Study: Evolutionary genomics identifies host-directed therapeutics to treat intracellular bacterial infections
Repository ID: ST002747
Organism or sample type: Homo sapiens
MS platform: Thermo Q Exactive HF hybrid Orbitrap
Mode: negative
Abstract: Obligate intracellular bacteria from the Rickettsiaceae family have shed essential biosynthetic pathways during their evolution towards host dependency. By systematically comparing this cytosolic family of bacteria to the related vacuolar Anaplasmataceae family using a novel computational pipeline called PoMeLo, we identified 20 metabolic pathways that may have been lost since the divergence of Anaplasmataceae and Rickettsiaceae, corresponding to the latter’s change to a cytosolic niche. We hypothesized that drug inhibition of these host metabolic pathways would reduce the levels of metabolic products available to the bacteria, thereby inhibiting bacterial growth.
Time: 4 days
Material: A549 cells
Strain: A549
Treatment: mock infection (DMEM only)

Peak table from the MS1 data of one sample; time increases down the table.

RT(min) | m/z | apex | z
10.35 | 968.6711 | 1.9e5 | -
10.39 | 890.7111 | 1.9e5 | -
10.43 | 862.7888 | 1.7e5 | 1
10.45 | 1135.9378 | 1.7e5 | 1
10.46 | 1109.9229 | 2.4e5 | 1
10.48 | 1095.9074 | 1.8e5 | -
10.48 | 940.7265 | 2.1e5 | 1
10.50 | 563.5781 | 2.1e5 | 1
10.50 | 939.7244 | 2.3e5 | -
10.53 | 966.7426 | 4.7e5 | 1
10.53 | 965.7392 | 2.5e5 | -
10.53 | 992.7582 | 4.5e5 | 1
10.64 | 243.9530 | 2.7e5 | -
10.66 | 396.1462 | 2.9e5 | -
10.67 | 849.6338 | 3.5e5 | -
10.69 | 410.1619 | 2.9e5 | -
10.70 | 968.7579 | 3.4e5 | 1
10.70 | 942.7422 | 3.0e5 | 1
10.70 | 915.7248 | 1.7e5 | -
10.73 | 941.7382 | 2.2e5 | -
10.73 | 407.2835 | 1.8e5 | -
10.74 | 850.6362 | 2.7e5 | -
10.74 | 523.0016 | 2.3e5 | -
10.74 | 299.0061 | 1.8e5 | -
10.75 | 892.7283 | 3.2e5 | 1
10.75 | 865.7077 | 2.3e5 | 1
10.75 | 421.2996 | 2.1e5 | -
10.77 | 399.1904 | 2.8e5 | -
10.77 | 967.7551 | 2.3e5 | -
10.77 | 262.9762 | 2.3e5 | -
10.78 | 994.7737 | 3.2e5 | 1
10.78 | 387.0266 | 3.0e5 | -
10.79 | 671.4671 | 1.7e5 | 1
10.79 | 268.1168 | 1.9e5 | -
10.80 | 365.2674 | 8.4e5 | 1
10.80 | 918.7435 | 4.8e5 | 1
10.80 | 891.7250 | 3.0e5 | -
10.80 | 455.0140 | 2.6e5 | -
10.80 | 1020.7880 | 2.1e5 | 1
10.80 | 901.7530 | 1.9e5 | 1
10.80 | 993.7698 | 1.8e5 | -
10.82 | 1137.9540 | 2.2e5 | 1
10.83 | 301.7889 | 1.9e5 | -
10.84 | 1111.9381 | 2.7e5 | -
10.84 | 917.7404 | 2.2e5 | -
10.85 | 1097.9233 | 2.0e5 | 1
10.88 | 945.7604 | 2.5e5 | -
10.88 | 301.7926 | 1.9e5 | -
10.92 | 944.7575 | 3.7e5 | -
10.97 | 879.6674 | 2.3e5 | -
10.98 | 893.6829 | 4.5e5 | 1
10.98 | 971.7762 | 2.6e5 | -
11.00 | 419.2395 | 1.9e5 | -
11.00 | 433.2550 | 1.7e5 | -
11.00 | 410.1619 | 2.9e5 | -
11.00 | 675.3911 | 1.7e5 | 1
11.02 | 970.7734 | 4.2e5 | -
11.02 | 472.2405 | 3.9e5 | -
11.02 | 301.7945 | 1.7e5 | -
11.03 | 1108.8696 | 1.7e5 | 1
11.04 | 243.9530 | 3.0e5 | -
11.05 | 877.6652 | 5.5e5 | 1
11.05 | 996.7891 | 3.3e5 | 1
11.05 | 396.1461 | 2.9e5 | -
11.07 | 952.7625 | 2.4e5 | 1
11.07 | 926.7478 | 1.7e5 | 1
11.09 | 223.9844 | 2.5e5 | -
11.09 | 1022.8043 | 2.4e5 | 1
11.10 | 891.6806 | 1.3e6 | -
11.10 | 831.6580 | 3.4e5 | -
11.10 | 995.7853 | 1.9e5 | -
11.13 | 378.1536 | 1.6e6 | -
11.13 | 405.2680 | 2.4e5 | -
11.15 | 375.1792 | 5.4e5 | 1
11.15 | 445.2606 | 4.1e5 | -
11.15 | 894.7427 | 3.0e5 | -
11.15 | 337.2363 | 9.1e5 | -
11.15 | 276.9918 | 6.6e5 | -
11.15 | 920.7590 | 6.1e5 | -
11.15 | 361.1636 | 4.0e5 | 1
11.15 | 421.2993 | 3.9e5 | 1
11.15 | 587.5085 | 3.0e5 | -
11.15 | 903.7683 | 2.9e5 | 1
11.15 | 232.9244 | 2.6e5 | -
11.15 | 469.2660 | 2.4e5 | -
11.15 | 523.0014 | 2.0e5 | -
11.15 | 266.2127 | 1.8e5 | -
11.16 | 893.7395 | 3.1e5 | -
11.16 | 284.9906 | 1.9e5 | -
11.16 | 443.2837 | 1.8e5 | -
11.16 | 271.0915 | 1.7e5 | -
11.17 | 351.2518 | 4.9e5 | 1
11.17 | 929.7844 | 3.4e5 | 1
11.17 | 262.0209 | 3.2e5 | -
11.17 | 375.2756 | 1.7e5 | -
11.18 | 344.9792 | 6.4e5 | -
11.18 | 947.7765 | 5.7e5 | 1
11.18 | 440.9982 | 4.7e5 | -
11.18 | 226.0902 | 4.3e5 | -
11.18 | 921.7593 | 4.2e5 | 1
11.18 | 242.1760 | 4.0e5 | -
11.18 | 407.2837 | 3.1e5 | -
11.18 | 262.9762 | 2.5e5 | -
11.18 | 349.2361 | 2.3e5 | -
11.18 | 338.2397 | 2.0e5 | -
11.18 | 478.2270 | 2.0e5 | -
11.18 | 895.7408 | 1.9e5 | -
11.18 | 394.2882 | 1.9e5 | -
11.18 | 645.4513 | 1.8e5 | -
11.18 | 358.9951 | 1.2e6 | -
11.18 | 310.2025 | 9.7e5 | 1
11.18 | 373.0106 | 9.5e5 | 1
11.18 | 291.0076 | 7.9e5 | -
11.18 | 244.0646 | 6.5e5 | 1
11.18 | 305.0233 | 3.6e5 | -
11.18 | 673.4821 | 3.4e5 | -
11.18 | 426.9823 | 2.9e5 | -
11.18 | 399.1901 | 2.7e5 | -
11.18 | 508.9856 | 2.5e5 | -
11.18 | 234.9756 | 2.3e5 | -
11.18 | 366.2708 | 2.2e5 | -
11.18 | 409.2449 | 2.0e5 | -
11.19 | 331.2674 | 7.1e5 | -
11.19 | 919.7560 | 4.5e5 | -
11.19 | 363.2517 | 3.7e5 | 1
11.19 | 301.7906 | 2.4e5 | -
11.19 | 268.1168 | 2.3e5 | -
11.19 | 558.3293 | 2.1e5 | -
11.20 | 946.7737 | 6.8e5 | -
11.20 | 323.2205 | 5.1e5 | 1
11.20 | 625.4512 | 1.7e5 | 1
11.20 | 615.5402 | 2.5e5 | 1
11.21 | 374.2734 | 2.5e5 | -
11.22 | 340.2113 | 2.0e5 | -
11.23 | 945.7696 | 2.5e5 | -
11.24 | 379.1567 | 4.6e5 | -
11.25 | 892.6831 | 8.8e5 | -
11.25 | 832.6603 | 2.1e5 | -
11.25 | 972.7895 | 4.4e5 | 1
11.30 | 971.7856 | 2.0e5 | -
11.32 | 998.8050 | 4.3e5 | -
11.34 | 999.8076 | 2.6e5 | -
11.36 | 405.2236 | 1.9e5 | -
11.38 | 1024.8211 | 3.0e5 | 1
11.50 | 948.7896 | 4.4e5 | 1
11.50 | 936.7323 | 1.7e5 | -
11.52 | 921.7707 | 2.3e5 | 1
11.54 | 947.7865 | 1.8e5 | -
11.55 | 974.8051 | 4.6e5 | 1
11.55 | 921.7149 | 2.2e5 | -
11.56 | 873.7044 | 3.1e5 | -
11.58 | 934.7302 | 8.3e5 | -
11.58 | 243.9529 | 4.1e5 | -
11.58 | 920.7145 | 3.6e5 | -
11.61 | 301.7947 | 1.7e5 | -
11.61 | 919.7122 | 5.7e5 | -
11.62 | 1000.8208 | 2.9e5 | -
11.66 | 1026.8365 | 3.2e5 | 1
11.69 | 1052.8511 | 2.3e5 | 1
11.69 | 419.2394 | 2.0e5 | -
11.77 | 633.3440 | 1.7e5 | -
11.78 | 508.3497 | 4.5e5 | -
11.79 | 675.3907 | 1.9e5 | 1
11.82 | 874.7074 | 1.7e5 | -
11.82 | 519.1497 | 1.9e5 | -
11.83 | 933.7278 | 1.2e6 | -
11.83 | 935.7302 | 4.5e5 | -
11.84 | 433.2549 | 1.9e5 | -
11.84 | 325.0166 | 1.7e5 | -
11.84 | 976.8206 | 3.7e5 | 1
11.86 | 1028.8520 | 5.1e5 | 1
11.86 | 393.1719 | 5.0e5 | -
11.86 | 407.1874 | 4.4e5 | 1
11.86 | 472.2403 | 4.3e5 | 1
11.86 | 1003.8365 | 4.1e5 | -
11.87 | 450.3153 | 5.6e5 | -
11.87 | 975.8169 | 2.5e5 | -
11.88 | 672.4167 | 2.2e5 | -
11.90 | 301.7882 | 1.9e5 | -
11.91 | 639.5212 | 3.0e5 | -
11.94 | 520.4094 | 3.1e5 | -
11.95 | 1054.8664 | 4.8e5 | -
11.95 | 581.5272 | 2.5e5 | 1
11.95 | 637.5056 | 2.0e5 | -
11.95 | 588.5114 | 1.8e5 | -
11.96 | 624.5774 | 2.7e5 | -
11.96 | 349.2362 | 1.7e5 | -
11.97 | 1080.8821 | 2.8e5 | 1
11.97 | 993.6944 | 2.4e5 | -
11.97 | 978.7660 | 2.0e5 | -
11.97 | 379.2693 | 3.3e5 | -
11.97 | 609.5582 | 2.9e5 | -
11.97 | 675.7033 | 2.0e5 | -
11.97 | 717.5707 | 1.8e5 | -
11.98 | 1003.8091 | 5.8e5 | -
11.98 | 301.7950 | 2.5e5 | -
11.98 | 1106.8966 | 2.0e5 | -
11.98 | 1180.8647 | 2.0e5 | -
11.99 | 763.5778 | 2.3e5 | 1
11.99 | 968.6704 | 1.9e5 | 1
12.00 | 393.2850 | 8.0e5 | -
12.00 | 493.3589 | 3.0e5 | 1
12.00 | 977.7638 | 2.8e5 | -
12.00 | 363.2519 | 2.5e5 | -
12.00 | 337.3114 | 1.9e5 | -
12.00 | 391.3186 | 1.8e5 | -
12.00 | 368.2432 | 4.1e5 | -
12.00 | 587.5083 | 3.7e5 | -
12.01 | 623.5740 | 5.7e5 | -
12.01 | 405.3040 | 3.0e5 | -
12.01 | 977.8332 | 2.3e5 | 1
12.01 | 942.7868 | 2.2e5 | -
12.01 | 421.2032 | 2.2e5 | -
12.01 | 409.4052 | 1.7e5 | -
12.02 | 1001.8076 | 1.6e6 | 1
12.02 | 1004.8543 | 9.1e5 | 1
12.02 | 777.5935 | 7.2e5 | -
12.02 | 619.4625 | 4.3e5 | -
12.02 | 1003.8525 | 3.6e5 | -
12.02 | 706.5577 | 2.3e5 | -
12.02 | 1013.8782 | 2.0e5 | -
12.02 | 578.4175 | 1.8e5 | -
12.03 | 1030.8678 | 1.6e6 | 1
12.03 | 393.2954 | 6.4e5 | -
12.03 | 987.7923 | 4.1e5 | 1
12.03 | 821.6434 | 3.5e5 | -
12.03 | 403.3068 | 3.4e5 | -
12.03 | 323.2204 | 2.9e5 | -
12.03 | 366.2261 | 1.9e5 | -
12.03 | 367.2441 | 1.4e6 | -
12.03 | 1056.8801 | 1.1e6 | 1
12.03 | 351.2518 | 3.3e5 | -
12.03 | 806.6274 | 2.6e5 | 1
12.03 | 607.4587 | 2.1e5 | -
12.03 | 936.7322 | 2.0e5 | -
12.03 | 1283.9368 | 1.7e5 | -
12.04 | 394.2630 | 9.2e5 | -
12.04 | 519.4063 | 7.0e5 | -
12.04 | 778.5965 | 4.5e5 | -
12.04 | 445.3539 | 4.4e5 | -
12.04 | 577.4151 | 3.3e5 | -
12.04 | 850.6359 | 2.6e5 | 1
12.04 | 759.6183 | 2.5e5 | -
12.05 | 620.4647 | 1.9e5 | -
12.05 | 1082.8977 | 4.7e5 | -
12.06 | 892.6828 | 7.4e5 | -
12.06 | 595.5427 | 5.4e5 | -
12.06 | 805.6250 | 3.7e5 | -
12.06 | 849.6334 | 3.3e5 | -
12.06 | 1181.8667 | 2.1e5 | -
12.06 | 651.6057 | 1.9e5 | -
12.07 | 1133.9074 | 6.8e5 | -
12.07 | 424.1777 | 4.3e5 | -
12.07 | 1282.9372 | 2.5e5 | -
12.07 | 822.6135 | 2.2e5 | -
12.07 | 369.1274 | 2.2e5 | -
12.07 | 586.3276 | 2.1e5 | -
12.08 | 1083.9011 | 3.3e5 | -
12.08 | 1108.9133 | 3.2e5 | 1
12.08 | 1044.8835 | 2.7e5 | 1
12.08 | 831.6581 | 2.4e5 | -
12.08 | 245.8946 | 2.2e5 | -
12.08 | 1136.8791 | 1.8e5 | -
12.08 | 665.5370 | 2.4e5 | -
12.08 | 760.6206 | 2.0e5 | -
12.09 | 1134.9094 | 7.3e5 | 1
12.09 | 516.4063 | 5.2e5 | 1
12.09 | 394.2877 | 2.4e5 | -
12.09 | 823.6179 | 2.0e5 | -
12.09 | 1164.9001 | 1.8e5 | -
12.09 | 943.7877 | 1.7e5 | -
12.10 | 819.6407 | 1.3e6 | 1
12.10 | 233.1544 | 5.5e5 | -
12.10 | 369.2408 | 5.3e5 | -
12.10 | 1064.8861 | 4.4e5 | 1
12.10 | 1061.8347 | 2.7e5 | -
12.10 | 615.5400 | 4.1e5 | -
12.10 | 1222.9119 | 4.0e5 | 1
12.10 | 941.7823 | 3.6e5 | -
12.10 | 269.2124 | 3.5e5 | -
12.10 | 374.2733 | 2.6e5 | -
12.10 | 223.0280 | 2.0e5 | -
12.10 | 703.7340 | 1.9e5 | -
12.10 | 389.2732 | 1.9e5 | -
12.10 | 1145.9262 | 1.7e5 | -
12.11 | 419.3199 | 1.5e6 | 1
12.11 | 223.9843 | 5.2e5 | -
12.11 | 381.3739 | 4.3e5 | -
12.11 | 705.5532 | 4.2e5 | -
12.11 | 527.4475 | 3.7e5 | 1
12.11 | 379.2800 | 2.6e5 | -
12.11 | 235.1211 | 2.6e5 | -
12.11 | 423.4211 | 2.5e5 | -
12.11 | 779.5957 | 2.3e5 | -
12.11 | 1038.8722 | 2.2e5 | 1
12.11 | 271.0912 | 2.2e5 | -
12.11 | 832.6606 | 1.8e5 | -
12.11 | 894.6854 | 1.7e5 | -
12.12 | 1032.8834 | 1.5e6 | 1
12.12 | 1031.8808 | 5.7e5 | -
12.12 | 1084.9128 | 5.3e5 | 1
12.12 | 1119.8887 | 4.7e5 | -
12.12 | 242.1760 | 4.1e5 | -
12.12 | 1005.8633 | 3.4e5 | -
12.12 | 441.2528 | 3.1e5 | -
12.12 | 443.2837 | 2.7e5 | -
12.12 | 395.2656 | 2.5e5 | -
12.12 | 596.5465 | 2.4e5 | -
12.12 | 353.3425 | 2.2e5 | -
12.12 | 1207.8835 | 1.8e5 | -
12.13 | 1006.8669 | 4.2e5 | 1
12.13 | 396.3927 | 2.1e5 | -
12.13 | 1099.8799 | 2.3e5 | -
12.14 | 257.2393 | 1.9e5 | -
12.15 | 1013.8209 | 4.8e5 | 1
12.15 | 311.2956 | 3.6e5 | -
12.15 | 1110.9287 | 3.0e5 | 1
12.15 | 1295.9511 | 2.2e5 | -
12.15 | 616.5428 | 2.0e5 | -
12.15 | 309.2800 | 4.0e5 | -
12.15 | 301.7880 | 3.0e5 | -
12.15 | 1043.8551 | 1.8e5 | -
12.15 | 823.6173 | 1.8e5 | -
12.16 | 1075.8488 | 1.2e6 | -
12.16 | 1060.8349 | 5.1e5 | -
12.16 | 1093.8538 | 2.5e5 | -
12.16 | 1046.8986 | 1.9e5 | -
12.16 | 1206.8829 | 1.9e5 | -
12.16 | 383.3169 | 1.8e5 | -
12.16 | 1072.9134 | 1.8e5 | 1
12.16 | 1136.9468 | 1.7e5 | -
12.17 | 243.8991 | 5.2e5 | -
12.17 | 1262.0103 | 3.2e5 | 1
12.17 | 1077.8286 | 2.2e5 | 1
12.17 | 225.9262 | 2.0e5 | -
12.17 | 313.1747 | 1.8e5 | -
12.18 | 227.2013 | 6.9e5 | -
12.18 | 1103.8810 | 6.3e5 | -
12.18 | 280.2363 | 3.0e5 | -
12.18 | 1092.9179 | 2.9e5 | 1
12.18 | 1294.9477 | 2.5e5 | -
12.18 | 293.1431 | 2.2e5 | -
12.18 | 239.2014 | 2.2e5 | -
12.18 | 680.5561 | 2.0e5 | -
12.18 | 1086.9291 | 8.3e5 | 1
12.18 | 1059.8313 | 5.9e5 | -
12.18 | 621.4746 | 4.2e5 | 1
12.18 | 311.2058 | 2.0e5 | -
12.18 | 1163.8966 | 1.9e5 | -
12.19 | 1076.8523 | 4.9e5 | -
12.19 | 1066.9021 | 4.8e5 | 1
12.19 | 228.0697 | 4.0e5 | -
12.19 | 1112.9435 | 2.9e5 | 1
12.19 | 1077.8420 | 2.5e5 | -
12.19 | 708.5282 | 2.2e5 | -
12.19 | 1337.9980 | 2.0e5 | -
12.19 | 1484.2224 | 1.7e5 | -
12.20 | 1060.9134 | 9.8e5 | 1
12.20 | 241.2171 | 6.3e5 | 1
12.20 | 654.5406 | 2.8e5 | -
12.20 | 1138.9592 | 1.9e5 | -
12.21 | 1034.8978 | 4.6e5 | 1
12.21 | 339.3267 | 2.9e5 | -
12.21 | 1208.9456 | 2.2e5 | -
12.21 | 266.2126 | 1.9e5 | -
12.21 | 279.2330 | 1.4e6 | -
12.21 | 352.2130 | 1.1e6 | 1
12.21 | 367.3581 | 9.5e5 | -
12.21 | 269.2487 | 7.8e5 | 1
12.21 | 292.1920 | 6.9e5 | 1
12.21 | 297.2434 | 6.7e5 | -
12.21 | 226.0540 | 4.8e5 | -
12.21 | 405.2679 | 3.6e5 | -
12.21 | 1098.8784 | 2.5e5 | -
12.21 | 1069.9204 | 2.5e5 | 1
12.21 | 1004.7798 | 2.0e5 | -
12.21 | 1192.9292 | 1.8e5 | 1
12.22 | 310.2025 | 9.7e5 | -
12.23 | 1120.8761 | 3.4e5 | -
12.23 | 301.7923 | 3.4e5 | -
12.23 | 1104.8814 | 3.1e5 | -
12.23 | 1091.8536 | 2.9e5 | 1
12.23 | 239.1286 | 2.8e5 | -
12.23 | 1094.9321 | 2.5e5 | 1
12.23 | 1146.9265 | 2.4e5 | -
12.23 | 1018.9037 | 2.0e5 | 1
12.23 | 1044.9182 | 1.9e5 | -
12.23 | 485.2790 | 1.8e5 | -
12.23 | 267.2330 | 7.0e5 | -
12.23 | 221.1543 | 6.5e5 | -
12.23 | 417.3228 | 6.3e5 | 1
12.23 | 395.3893 | 6.0e5 | -
12.23 | 291.2000 | 3.0e5 | -
12.23 | 368.3615 | 2.8e5 | -
12.23 | 397.3321 | 2.6e5 | -
12.23 | 250.1448 | 2.5e5 | -
12.23 | 1205.8817 | 2.2e5 | -
12.23 | 1140.9750 | 2.1e5 | 1
12.24 | 1101.8780 | 1.2e6 | 1
12.24 | 1205.9509 | 4.8e5 | 1
